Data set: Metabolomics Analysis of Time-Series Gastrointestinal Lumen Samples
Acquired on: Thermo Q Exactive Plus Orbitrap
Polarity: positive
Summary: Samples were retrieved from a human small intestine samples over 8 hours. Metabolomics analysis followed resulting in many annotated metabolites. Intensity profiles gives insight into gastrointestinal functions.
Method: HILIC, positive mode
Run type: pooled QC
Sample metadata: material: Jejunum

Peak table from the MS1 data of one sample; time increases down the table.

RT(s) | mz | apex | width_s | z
889 | 146.9808 | 2.4e5 | 31 | -
889 | 114.0917 | 4.4e5 | 6 | -
889 | 102.1280 | 4.8e5 | 3 | -
889 | 111.0920 | 3.9e5 | 4 | -
890 | 101.0793 | 6.2e5 | 1 | -
890 | 77.0387 | 1.8e6 | 2 | -
890 | 135.1020 | 8.7e5 | 2 | -
890 | 60.0448 | 8.0e5 | 1 | 1
892 | 77.0387 | 1.7e6 | 1 | -
892 | 122.0968 | 1.7e6 | 3 | -
892 | 83.0606 | 5.9e5 | 1 | -
892 | 102.1280 | 5.2e5 | 2 | -
893 | 101.0797 | 6.4e5 | 2 | 1
893 | 214.0745 | 4.8e5 | 9 | -
893 | 214.0316 | 6.1e5 | 4 | -
894 | 60.0448 | 8.0e5 | 2 | 1
894 | 83.0606 | 5.7e5 | 3 | -
895 | 60.0448 | 8.3e5 | 1 | -
896 | 214.1494 | 6.0e5 | 2 | -
896 | 135.1019 | 9.3e5 | 1 | -
896 | 101.0793 | 7.1e5 | 3 | -
897 | 77.0387 | 2.0e6 | 2 | -
897 | 122.0968 | 1.8e6 | 3 | -
897 | 60.0448 | 7.5e5 | 2 | -
897 | 102.1280 | 4.5e5 | 2 | -
899 | 60.0448 | 8.4e5 | 2 | -
899 | 214.0304 | 5.5e5 | 2 | -
